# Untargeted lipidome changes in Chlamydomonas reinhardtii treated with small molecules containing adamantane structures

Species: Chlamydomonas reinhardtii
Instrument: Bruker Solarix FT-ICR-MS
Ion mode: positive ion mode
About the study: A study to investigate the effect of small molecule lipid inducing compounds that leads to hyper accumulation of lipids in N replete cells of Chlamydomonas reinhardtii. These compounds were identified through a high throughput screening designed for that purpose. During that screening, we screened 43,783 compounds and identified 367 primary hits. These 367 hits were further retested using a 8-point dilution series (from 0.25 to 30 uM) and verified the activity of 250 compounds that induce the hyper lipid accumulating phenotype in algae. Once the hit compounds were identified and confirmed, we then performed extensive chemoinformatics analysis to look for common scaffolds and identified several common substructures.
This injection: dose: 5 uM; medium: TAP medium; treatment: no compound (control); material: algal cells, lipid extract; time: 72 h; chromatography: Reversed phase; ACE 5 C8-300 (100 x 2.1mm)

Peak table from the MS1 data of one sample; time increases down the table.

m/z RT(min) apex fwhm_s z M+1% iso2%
1633.099 24.23 2.5e6 7 1 95 61
910.385 24.23 2.5e6 9 1 57 -
1707.874 24.23 2.1e6 7 1 100 -
455.298 24.23 2.0e6 7 - - -
458.744 24.23 1.9e6 12 - - -
1811.432 24.23 1.8e6 12 1 124 101
1936.712 24.24 5.8e6 10 - - -
1764.034 24.24 3.5e6 12 1 125 -
1666.062 24.24 2.3e6 10 1 125 92
434.738 24.24 2.0e6 8 2 69 -
379.282 24.24 1.7e6 4 - - -
918.560 24.25 5.2e6 13 1 35 -
759.576 24.25 3.7e6 6 - - -
1815.099 24.25 2.9e6 6 - - -
1924.246 24.25 2.9e6 7 - - -
1829.198 24.25 2.6e6 7 1 108 61
960.604 24.25 2.1e6 8 - - -
741.476 24.26 3.2e6 9 - - -
1533.784 24.26 1.8e6 7 - - -
189.138 24.27 7.4e6 9 - - -
468.369 24.27 5.5e6 9 - - -
1480.981 24.27 2.7e6 9 - - -
312.256 24.27 2.3e6 9 - - -
937.751 24.28 3.0e6 3 - - -
1486.072 24.28 2.3e6 25 - - -
577.501 24.28 1.9e6 7 - - -
1421.981 24.28 1.8e6 13 - - -
1658.526 24.29 2.4e6 19 3 159 -
841.635 24.29 1.9e6 7 - - -
312.212 24.30 7.0e6 17 - - -
1928.379 24.30 4.2e6 10 - - -
756.684 24.30 3.6e6 7 1 69 -
468.872 24.30 3.4e6 12 - - -
942.581 24.30 3.0e6 13 - - -
1659.532 24.30 2.6e6 19 - - -
378.231 24.30 2.6e6 5 - - -
815.572 24.30 2.5e6 5 - - -
936.988 24.30 1.7e6 6 - - -
778.528 24.30 1.7e6 5 - - -
156.107 24.30 1.7e6 10 - - -
234.161 24.31 6.7e6 11 - - -
312.219 24.31 5.3e6 9 3 53 -
407.280 24.31 3.7e6 22 2 55 -
1662.097 24.31 3.5e6 19 - - -
407.296 24.31 2.1e6 21 2 53 -
187.336 24.31 1.8e6 5 - - -
312.251 24.33 7.1e6 11 - - -
312.223 24.33 6.4e6 10 3 44 -
312.217 24.33 5.5e6 11 3 52 -
1854.511 24.33 5.3e6 12 1 146 -
378.316 24.33 4.9e6 9 - - -
814.481 24.33 4.2e6 24 1 61 -
234.164 24.33 3.6e6 5 - - -
234.411 24.33 2.6e6 11 - - -
1757.655 24.33 2.0e6 9 1 75 -
187.334 24.33 1.7e6 9 - - -
378.328 24.34 7.3e6 5 - - -
468.861 24.34 4.3e6 11 - - -
234.406 24.34 3.9e6 13 - - -
941.500 24.34 3.4e6 13 1 56 -
187.327 24.34 3.3e6 10 - - -
816.601 24.34 3.1e6 12 - - -
1758.157 24.34 2.1e6 10 - - -
936.281 24.35 6.0e6 9 2 103 -
1856.764 24.35 4.0e6 4 - - -
312.526 24.35 3.9e6 13 - - -
936.189 24.35 3.8e6 10 - - -
936.920 24.35 3.1e6 5 3 90 -
252.536 24.35 2.8e6 18 - - -
937.837 24.35 2.4e6 7 1 46 -
312.233 24.36 7.7e6 9 - - -
189.146 24.36 7.5e6 12 - - -
468.765 24.36 5.7e6 13 - - -
941.590 24.36 4.7e6 17 - - -
252.176 24.36 4.5e6 6 - - -
468.400 24.36 4.0e6 5 - - -
234.169 24.36 3.1e6 11 - - -
2217.362 24.36 2.3e6 4 - - -
312.567 24.36 2.0e6 12 - - -
757.267 24.36 1.9e6 7 - - -
928.122 24.36 1.7e6 9 - - -
378.253 24.37 5.6e6 9 - - -
1932.528 24.37 5.2e6 35 - - -
252.526 24.37 4.2e6 8 - - -
189.155 24.37 3.4e6 11 - - -
950.487 24.37 3.2e6 27 1 67 -
312.244 24.37 2.9e6 8 - - -
1854.832 24.38 3.8e6 7 - - -
940.648 24.38 2.2e6 15 - - -
816.625 24.38 1.9e6 9 - - -
252.170 24.38 1.8e6 7 - - -
312.193 24.39 7.7e6 15 - - -
312.545 24.39 5.3e6 13 - - -
1924.227 24.39 3.0e6 23 - - -
937.867 24.39 2.5e6 7 - - -
151.316 24.39 2.5e6 11 - - -
187.324 24.39 2.1e6 14 - - -
379.275 24.40 5.5e6 20 - - -
1940.919 24.40 4.5e6 7 - - -
290.523 24.40 3.6e6 9 - - -
379.284 24.40 3.3e6 4 - - -
577.508 24.40 2.1e6 9 - - -
436.317 24.40 2.0e6 9 - - -
151.315 24.40 1.7e6 13 - - -
936.950 24.41 3.5e6 7 1 49 -
937.241 24.41 3.5e6 5 - - -
759.457 24.41 2.1e6 27 - - -
189.398 24.41 1.9e6 10 - - -
312.183 24.41 1.9e6 5 - - -
234.151 24.41 1.7e6 13 - - -
1675.139 24.43 4.2e6 15 1 111 58
814.417 24.43 4.0e6 19 1 57 -
151.316 24.43 2.6e6 7 - - -
937.041 24.43 2.4e6 9 1 49 -
757.784 24.43 2.3e6 5 - - -
962.642 24.43 2.0e6 11 - - -
758.663 24.43 2.0e6 8 - - -
647.102 24.43 1.9e6 3 - - -
435.711 24.43 1.9e6 9 - - -
189.388 24.44 5.9e6 19 - - -
189.392 24.44 4.2e6 15 - - -
378.818 24.44 3.5e6 15 - - -
936.153 24.44 3.2e6 4 - - -
871.136 24.44 3.1e6 4 - - -
756.891 24.44 2.5e6 3 1 47 -
937.134 24.44 2.2e6 8 - - -
757.241 24.44 2.1e6 7 - - -
468.243 24.44 2.0e6 5 - - -
378.733 24.44 2.0e6 18 - - -
756.949 24.44 1.9e6 3 - - -
189.152 24.45 7.6e6 6 - - -
1511.631 24.45 2.4e6 19 1 108 57
1293.060 24.45 1.9e6 11 - - -
936.074 24.45 1.9e6 4 - - -
217.880 24.45 1.8e6 11 - - -
151.320 24.45 1.8e6 7 - - -
1685.098 24.45 1.7e6 9 - - -
352.259 24.46 6.6e6 13 - - -
1792.130 24.46 4.7e6 12 1 44 -
762.524 24.46 2.3e6 16 1 57 -
766.508 24.46 1.8e6 13 - - -
1789.786 24.46 1.7e6 6 3 426 -
757.661 24.47 6.0e6 6 - - -
950.567 24.47 5.9e6 15 1 61 -
1366.938 24.47 2.9e6 15 1 89 40
352.233 24.47 2.9e6 11 2 46 -
759.401 24.47 2.5e6 15 - - -
234.843 24.47 2.5e6 12 3 46 -
379.246 24.47 2.1e6 15 - - -
234.832 24.47 1.7e6 10 - - -
951.564 24.48 3.6e6 8 - - -
872.130 24.48 2.5e6 11 - - -
151.318 24.48 2.5e6 10 - - -
757.253 24.48 2.4e6 4 - - -
189.398 24.48 2.3e6 7 - - -
378.798 24.49 7.0e6 11 - - -
370.255 24.49 1.9e6 11 - - -
1199.945 24.49 1.8e6 17 1 99 -
1767.036 24.49 1.8e6 19 - - -
252.183 24.50 4.8e6 5 - - -
1497.028 24.50 3.8e6 3 - - -
435.826 24.50 3.4e6 7 2 60 -
252.531 24.50 3.0e6 3 - - -
895.511 24.50 2.9e6 5 - - -
1459.638 24.50 2.5e6 14 1 98 49
252.170 24.50 2.5e6 3 - - -
174.307 24.50 2.3e6 13 - - -
1487.076 24.50 2.3e6 26 - - -
816.602 24.50 2.0e6 5 - - -
759.556 24.51 6.2e6 7 - - -
290.538 24.51 4.5e6 5 - - -
1410.044 24.51 4.0e6 11 - - -
436.311 24.51 3.9e6 9 - - -
1633.985 24.51 2.7e6 14 - - -
872.830 24.51 2.0e6 9 - - -
1626.811 24.51 1.7e6 4 1 120 73
1575.043 24.53 6.6e6 15 1 110 -
290.834 24.53 5.2e6 13 - - -
756.721 24.53 5.1e6 3 - - -
740.399 24.53 4.5e6 17 1 48 -
740.346 24.53 4.4e6 11 1 45 -
778.481 24.53 3.8e6 13 1 54 -
778.524 24.53 3.7e6 10 - - -
436.782 24.53 3.5e6 11 - - -
762.569 24.53 2.3e6 9 - - -
875.547 24.53 2.2e6 7 - - -
1767.055 24.53 2.0e6 17 - - -
436.214 24.53 1.9e6 14 - - -
290.883 24.53 1.8e6 13 - - -
1445.014 24.53 1.7e6 6 - - -
757.769 24.53 1.7e6 3 - - -
370.232 24.54 3.8e6 11 2 46 -
352.761 24.54 2.8e6 14 - - -
762.588 24.54 2.2e6 18 - - -
370.245 24.54 2.1e6 13 - - -
742.518 24.54 2.0e6 14 - - -
903.533 24.54 1.8e6 9 - - -
798.502 24.55 5.9e6 15 - - -
252.174 24.55 5.1e6 6 - - -
871.825 24.55 4.0e6 15 - - -
